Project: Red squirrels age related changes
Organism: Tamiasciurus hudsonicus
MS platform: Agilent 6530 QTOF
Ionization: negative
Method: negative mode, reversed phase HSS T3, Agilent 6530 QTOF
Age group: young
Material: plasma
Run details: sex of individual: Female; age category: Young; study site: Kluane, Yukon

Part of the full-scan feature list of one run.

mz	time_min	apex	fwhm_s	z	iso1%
383.127	9.07	1.5e4	5	1	22
415.138	9.07	9.7e3	5	1	26
179.036	10.67	8.4e3	5	1	14
473.146	10.70	1.1e4	5	1	27
187.098	10.95	2.2e5	5	1	10
209.079	10.95	1.8e4	5	1	10
171.102	11.28	7.5e3	8	-	-
173.118	11.58	8.2e3	6	1	10
509.239	11.76	6.5e3	5	1	31
159.102	11.92	8.2e3	5	1	13
527.250	12.29	7.6e3	5	1	29
413.181	12.44	8.2e3	5	1	25
525.234	12.74	6.2e3	6	1	31
511.255	12.86	7.8e3	5	1	32
511.255	13.11	1.3e4	5	1	29
201.113	13.17	1.1e4	5	1	11
159.102	13.28	1.7e4	6	1	9
395.164	13.60	9.4e3	5	1	28
513.270	13.65	7.2e3	6	1	28
513.271	14.02	1.1e4	5	1	31
407.208	14.04	5.9e4	5	1	24
397.179	14.04	3.8e4	6	1	24
493.245	14.12	1.8e4	5	1	26
687.287	14.14	7.8e3	7	1	40
427.198	14.17	6.7e3	5	1	24
689.303	14.39	9.8e3	7	1	37
451.198	14.69	6.3e3	5	1	22
511.255	14.84	6.3e3	7	1	35
215.129	15.09	2.1e4	5	1	13
513.271	15.14	2.0e4	5	1	31
229.144	15.22	4.1e4	5	1	13
509.240	15.27	8.6e3	5	1	28
221.118	15.27	6.2e3	5	1	14
513.271	15.61	9.9e3	6	-	-
253.144	15.92	6.0e3	5	1	20
513.270	15.93	8.9e3	10	1	33
242.176	16.00	1.8e4	5	1	18
185.118	16.05	6.4e4	5	1	12
511.255	16.19	2.4e4	5	1	44
497.276	16.20	1.1e4	5	1	32
329.233	16.95	1.1e4	5	1	20
343.177	17.00	1.5e4	5	1	22
301.202	17.23	2.5e4	5	1	19
359.171	17.43	8.1e3	9	1	22
309.171	17.47	9.4e3	5	1	21
187.134	17.50	3.7e4	5	1	11
194.082	17.53	5.4e4	6	1	11
293.176	17.58	1.0e4	5	1	24
287.223	17.63	2.7e4	5	1	18
495.259	17.73	9.0e3	5	1	38
293.176	17.83	8.0e3	5	1	21
541.338	18.03	6.9e3	5	1	32
243.160	18.13	9.2e3	5	1	17
660.169	18.44	1.3e4	6	1	45
435.203	18.59	3.7e4	5	1	28
582.272	18.59	1.2e4	10	-	-
514.286	18.60	2.2e5	9	1	29
333.192	18.77	9.0e3	5	1	20
578.355	18.99	9.5e3	6	1	34
541.339	19.07	1.4e4	4	1	33
371.208	19.29	6.5e3	5	1	26
416.302	19.40	1.4e4	5	1	26
437.218	19.43	1.6e4	5	1	25
347.207	19.68	8.8e3	5	1	20
525.344	19.69	5.8e4	4	1	30
515.315	19.69	1.6e4	4	1	34
243.196	19.79	7.3e3	5	1	19
411.202	19.81	7.7e3	5	1	27
375.203	19.89	1.4e4	5	1	22
277.180	19.98	8.5e3	5	1	21
347.208	20.02	3.3e4	5	1	19
525.345	20.03	3.8e5	4	1	32
515.316	20.03	7.9e4	5	1	31
995.661	20.03	1.5e4	4	1	67
495.260	20.07	9.2e3	5	1	32
498.290	20.22	2.3e4	11	1	32
277.145	20.23	8.8e3	5	1	18
311.223	20.25	7.5e3	6	1	23
313.239	20.39	8.2e3	4	1	25
385.223	20.42	2.9e4	5	1	21
221.154	20.44	1.3e4	5	1	18
397.223	20.53	3.1e4	5	1	23
498.289	20.63	2.0e4	12	-	-
499.292	20.65	6.5e3	11	-	-
373.223	20.80	1.1e4	6	1	26
315.254	20.88	1.6e4	4	1	21
389.218	20.96	1.1e4	5	1	22
445.296	20.96	6.4e3	4	1	35
174.956	20.97	8.0e3	787	1	6
361.223	21.09	4.2e4	4	1	19
399.237	21.17	7.8e3	4	1	23
250.145	21.22	1.5e4	4	1	19
315.254	21.29	2.6e4	4	1	19
285.207	21.30	9.0e3	4	1	21
389.270	21.35	7.6e3	4	1	28
265.148	21.41	1.8e4	18	1	17
271.227	21.46	1.4e4	4	1	18
375.238	21.55	1.1e4	4	-	-
315.197	21.55	9.1e3	4	1	27
376.203	21.56	1.4e4	6	2	39
753.407	21.56	1.2e4	7	1	41
295.228	21.59	3.9e4	4	1	19
512.300	21.65	2.9e4	3	1	27
271.227	21.69	7.8e3	4	-	-
375.239	21.70	1.7e4	3	-	-
562.316	21.71	1.6e5	3	1	28
311.223	21.71	2.6e4	3	1	19
552.286	21.71	2.4e4	3	1	33
630.303	21.71	1.3e4	4	1	32
474.263	21.75	2.3e4	4	1	27
297.153	21.78	1.1e4	23	-	-
295.228	21.79	8.2e3	9	1	23
391.286	21.80	5.6e4	4	1	28
427.262	21.80	8.0e3	4	1	27
459.273	21.80	6.0e3	3	1	29
378.243	21.83	3.1e4	3	1	23
116.928	21.83	1.4e4	188	-	-
199.170	21.84	7.1e4	3	1	12
299.096	21.84	1.8e4	3	1	26
318.069	21.84	1.3e4	3	-	-
421.330	21.84	7.7e3	3	1	26
337.237	21.84	7.6e3	3	1	25
557.442	21.84	7.5e3	3	1	34
245.176	21.84	6.4e3	4	1	16
335.145	21.84	6.2e3	3	1	19
267.158	21.85	2.1e4	4	1	16
482.277	21.85	1.6e4	2	1	43
716.487	21.85	1.2e4	3	1	45
361.206	21.86	2.3e4	4	1	21
120.996	21.86	1.7e4	3	1	4
966.001	21.86	1.5e4	25	-	-
878.522	21.86	1.1e4	3	1	57
620.275	21.86	8.4e3	4	1	31
429.194	21.86	8.0e3	3	1	20
328.099	21.86	7.3e3	5	-	-
562.316	21.87	7.2e5	4	1	30
552.287	21.87	8.3e4	4	1	30
630.303	21.87	3.3e4	4	1	30
502.294	21.87	9.6e3	4	1	39
634.245	21.87	8.1e3	4	1	42
526.315	21.87	7.9e3	3	1	29
648.262	21.87	6.2e3	4	1	52
814.558	21.88	7.2e3	5	1	55
698.290	21.88	6.4e3	4	1	35
991.579	21.89	8.7e3	3	1	59
474.263	21.90	6.4e4	4	1	27
343.082	21.90	1.3e4	4	1	20
894.517	21.90	4.9e4	3	1	47
445.188	21.91	4.4e4	4	1	22
777.390	21.91	3.6e4	3	1	40
377.201	21.92	3.8e5	3	1	21
136.991	21.92	2.7e5	4	1	4
755.409	21.92	1.4e5	3	1	41
413.177	21.92	6.3e4	3	1	20
477.126	21.92	4.0e4	3	1	35
435.159	21.92	1.9e4	4	1	23
870.517	21.92	8.5e3	3	1	53
496.101	21.92	8.2e3	3	-	-
73.030	21.92	7.9e3	4	-	-
333.219	21.92	6.4e3	4	1	20
297.243	21.93	6.7e4	5	1	19
349.238	21.94	2.8e4	3	1	22
538.315	21.94	2.5e4	7	1	27
622.290	22.00	7.7e3	4	1	31
564.333	22.00	6.3e5	4	1	30
554.303	22.00	7.7e4	4	1	28
632.319	22.00	3.3e4	4	1	31
249.150	22.00	8.2e3	3	1	21
636.261	22.00	7.2e3	4	1	42
650.278	22.00	6.9e3	4	1	41
700.306	22.00	6.8e3	4	1	37
504.310	22.01	6.2e3	4	1	37
383.226	22.03	1.0e4	3	1	27
995.610	22.03	6.4e3	3	1	71
588.332	22.04	2.1e5	3	1	31
476.279	22.04	8.9e4	3	1	25
526.316	22.04	6.7e4	3	1	27
578.302	22.04	2.8e4	3	1	32
656.318	22.04	1.2e4	4	1	40
516.286	22.04	8.8e3	4	1	33
612.330	22.05	1.9e4	3	1	36
380.258	22.05	6.2e3	5	-	-
500.279	22.06	7.5e4	3	1	27
460.364	22.06	6.2e3	3	1	35
524.279	22.07	2.9e4	3	1	32
100.934	22.08	3.0e4	49	1	14
130.944	22.09	3.5e4	50	-	-
144.923	22.09	1.2e4	16	-	-
313.238	22.10	2.3e4	3	1	21
632.319	22.11	2.9e4	3	1	30
622.291	22.11	6.6e3	3	-	-
554.303	22.12	8.4e4	5	1	27
650.277	22.12	8.4e3	5	1	39
636.262	22.12	7.8e3	5	1	33
564.332	22.13	1.0e6	4	1	30
504.310	22.13	1.2e4	5	1	30
367.246	22.14	1.9e4	5	1	21
299.260	22.15	2.4e5	4	1	19
818.592	22.15	3.2e4	3	1	49
842.592	22.15	9.4e3	3	1	51
588.332	22.15	2.7e5	4	1	31
612.330	22.15	2.1e4	4	1	34
476.280	22.16	4.6e5	3	1	24
995.611	22.16	3.4e4	4	1	55
578.303	22.16	1.9e4	5	1	32
335.234	22.16	7.1e3	6	1	23
500.280	22.17	1.8e5	3	1	26
524.279	22.17	4.8e4	3	1	32
971.610	22.18	1.5e4	3	1	57
544.268	22.18	7.5e3	3	1	30
540.332	22.19	3.9e5	3	1	27
794.591	22.19	7.1e3	3	1	47
530.302	22.20	4.1e4	3	1	28
608.319	22.20	1.5e4	4	1	30
452.279	22.20	1.1e4	3	1	26
552.332	22.21	9.6e3	5	1	29
349.239	22.21	7.5e3	4	1	30
213.186	22.23	9.2e3	3	1	18
116.929	22.24	1.2e4	8	-	-
144.923	22.25	1.1e4	7	1	16
590.347	22.25	3.6e4	4	1	33
130.944	22.25	3.6e4	7	1	13
321.174	22.25	3.2e4	7	1	18
100.934	22.25	2.9e4	7	-	-
580.316	22.25	7.1e3	4	1	34
363.254	22.26	2.8e4	4	1	24
297.243	22.28	3.2e4	4	1	21
614.346	22.28	7.5e3	3	-	-
676.307	22.28	6.2e3	2	1	33
598.290	22.28	6.0e3	2	-	-
608.319	22.29	2.9e4	7	1	29
626.277	22.29	8.4e3	6	1	44
502.295	22.29	8.2e3	4	1	31
530.303	22.30	8.5e4	6	1	27
540.332	22.30	1.2e6	5	1	28
540.533	22.30	8.4e4	3	-	-
480.310	22.31	1.6e4	5	1	29
526.294	22.31	1.2e4	3	1	35
452.279	22.32	9.4e4	3	1	23
400.213	22.32	2.1e4	4	1	24
299.203	22.33	2.1e4	3	1	23
794.536	22.33	1.2e4	3	1	51
947.610	22.33	1.1e4	3	1	57
367.192	22.33	1.0e4	3	-	-
566.347	22.34	6.9e4	3	1	31
478.294	22.34	3.0e4	3	1	29
590.347	22.36	2.0e5	3	1	31
580.318	22.36	2.3e4	3	1	30
676.303	22.36	6.1e3	4	1	35
502.294	22.37	2.1e4	4	1	28
658.334	22.37	1.2e4	4	1	38
614.347	22.39	6.5e4	3	1	36
604.318	22.39	9.6e3	3	1	36
381.260	22.39	6.7e3	5	1	29
526.295	22.40	3.4e4	3	1	30
550.352	22.40	6.4e3	3	-	-
305.179	22.40	4.7e4	9	1	18
551.360	22.40	1.9e4	3	1	33
702.323	22.41	6.3e3	6	1	37
634.334	22.42	2.9e4	5	1	32
566.348	22.43	8.6e5	4	1	30
556.319	22.43	7.6e4	5	1	28
506.326	22.43	1.0e4	4	1	29
652.293	22.43	7.7e3	5	1	43
400.215	22.44	7.9e3	3	1	29
478.295	22.45	2.3e5	3	1	26
546.285	22.45	8.4e3	3	-	-
425.327	22.45	9.2e3	3	1	24
592.362	22.47	1.4e4	3	1	33
271.228	22.48	1.7e4	3	1	20
861.550	22.48	1.7e4	22	1	54
885.550	22.49	2.7e4	22	1	54
227.202	22.50	5.5e4	3	1	15
295.189	22.50	1.5e4	3	1	19
327.127	22.50	7.8e3	3	-	-
524.336	22.50	7.4e3	3	1	34
616.362	22.50	1.5e4	3	1	38
554.348	22.52	3.2e5	3	1	28
544.318	22.52	4.0e4	3	1	28
389.247	22.52	3.4e4	3	1	19
399.275	22.52	2.9e4	3	1	25
622.334	22.52	2.0e4	3	1	33
612.306	22.52	6.1e3	4	-	-
341.269	22.53	1.5e4	3	1	21
466.295	22.53	1.4e4	3	-	-
592.363	22.55	1.6e5	3	1	31
582.335	22.55	2.4e4	3	1	30
526.352	22.55	1.8e4	3	1	30
660.352	22.55	1.2e4	3	1	33
824.581	22.57	1.9e4	2	1	48
504.310	22.57	1.4e4	3	1	32
425.149	22.57	6.4e3	5	-	-
277.218	22.58	6.3e5	3	1	18
345.205	22.58	5.0e4	4	1	19
577.424	22.58	2.7e4	3	1	40
377.143	22.58	1.8e4	3	1	37
609.492	22.58	1.6e4	4	1	42
638.364	22.58	1.1e4	3	-	-
313.193	22.58	1.1e4	3	1	19
335.176	22.58	1.0e4	3	1	20
889.587	22.58	9.1e3	3	1	57
413.193	22.58	7.7e3	3	1	24
639.376	22.58	7.3e3	3	-	-
396.117	22.58	6.7e3	3	-	-
682.391	22.59	1.1e4	4	1	48
657.368	22.59	6.6e3	4	-	-
800.582	22.60	3.5e4	3	1	45
623.507	22.60	1.3e4	5	1	48
450.172	22.60	8.0e3	5	1	36
568.364	22.60	4.3e5	3	1	29
558.334	22.60	5.1e4	4	1	28
480.310	22.61	3.8e4	3	1	28
636.351	22.61	2.6e4	3	-	-
580.362	22.61	6.2e3	7	1	31
413.305	22.63	9.1e3	3	1	34
451.342	22.63	6.3e3	6	1	35
552.367	22.65	3.8e4	3	1	29
253.217	22.65	3.0e4	4	1	19
311.169	22.65	1.8e4	14	1	21
381.260	22.65	1.2e4	4	1	29
241.217	22.65	1.6e4	3	1	17
367.244	22.65	1.2e4	4	1	26
417.301	22.66	5.6e4	3	1	26
301.217	22.67	4.3e4	5	1	21
369.208	22.67	1.8e4	2	-	-
824.581	22.67	1.6e4	3	1	57
637.355	22.67	9.8e3	6	-	-
940.666	22.67	8.4e3	2	1	58
558.334	22.68	5.7e4	6	1	28
647.507	22.68	1.9e4	4	1	44
633.492	22.68	1.6e4	3	1	44
654.309	22.68	6.4e3	6	1	43
568.363	22.69	8.2e5	5	1	31
480.311	22.70	3.9e5	3	1	25
241.217	22.70	1.5e4	3	-	-
508.342	22.70	8.9e3	5	1	33
392.291	22.71	1.3e4	21	-	-
327.233	22.73	6.6e4	3	1	24
476.187	22.73	6.4e3	2	1	38
850.596	22.73	6.1e3	2	1	55
303.234	22.74	3.6e5	3	1	21
371.221	22.74	2.8e4	3	1	24
826.598	22.74	2.2e4	2	1	49
635.511	22.74	1.2e4	3	1	50
629.455	22.74	9.6e3	3	1	52
710.420	22.74	7.7e3	3	1	71
802.597	22.75	2.4e4	3	1	47
605.455	22.75	2.3e4	3	1	41
666.396	22.75	1.1e4	3	1	54
401.290	22.75	7.4e3	3	1	28
919.633	22.75	7.3e3	3	-	-
361.192	22.75	6.2e3	3	-	-
870.584	22.75	6.1e3	3	1	60
279.233	22.75	9.0e5	3	1	19
311.169	22.75	2.0e4	12	1	21
339.207	22.75	1.9e4	2	1	21
325.238	22.75	1.3e4	3	1	20
920.647	22.75	6.6e3	4	-	-
347.221	22.76	7.4e4	3	1	22
581.456	22.76	4.9e4	3	1	39
315.210	22.76	3.6e4	3	1	23
642.396	22.76	3.3e4	3	1	54
379.158	22.76	3.1e4	4	1	37
398.132	22.76	2.9e4	3	1	36
611.508	22.76	2.6e4	4	1	44
625.524	22.76	2.4e4	5	1	44
686.421	22.76	1.7e4	4	1	53
367.245	22.76	1.7e4	10	-	-
649.443	22.76	1.4e4	3	-	-
415.208	22.76	1.1e4	3	1	25
895.631	22.76	1.1e4	3	1	79
387.255	22.76	6.9e3	4	1	31
559.472	22.76	6.4e3	3	-	-
661.399	22.76	6.4e3	5	-	-
883.677	22.76	6.1e3	2	1	59
594.377	22.77	1.8e4	4	1	38
267.233	22.80	3.2e4	3	1	18
452.187	22.80	1.1e4	7	1	37
427.164	22.80	8.1e3	4	-	-
377.273	22.82	5.5e4	8	1	25
464.315	22.83	2.6e4	3	1	25
445.332	22.84	2.4e4	4	1	33
369.242	22.84	6.8e3	10	-	-
582.378	22.85	1.0e5	3	1	30
391.289	22.85	8.1e4	7	1	27
572.348	22.85	1.5e4	4	1	33
650.368	22.85	1.1e4	4	-	-
217.952	22.85	6.8e3	5	1	19
255.233	22.88	2.8e5	3	1	16
323.221	22.88	4.4e4	3	1	21
601.520	22.88	2.8e4	4	1	46
533.456	22.88	2.3e4	3	1	37
638.423	22.88	2.1e4	4	1	48
301.238	22.88	1.8e4	3	1	18
313.192	22.88	1.3e4	3	1	20
391.209	22.88	1.2e4	4	-	-
428.188	22.88	1.1e4	6	-	-
587.508	22.88	1.0e4	3	1	37
466.330	22.88	9.1e3	4	1	46
554.383	22.88	6.7e3	4	1	33
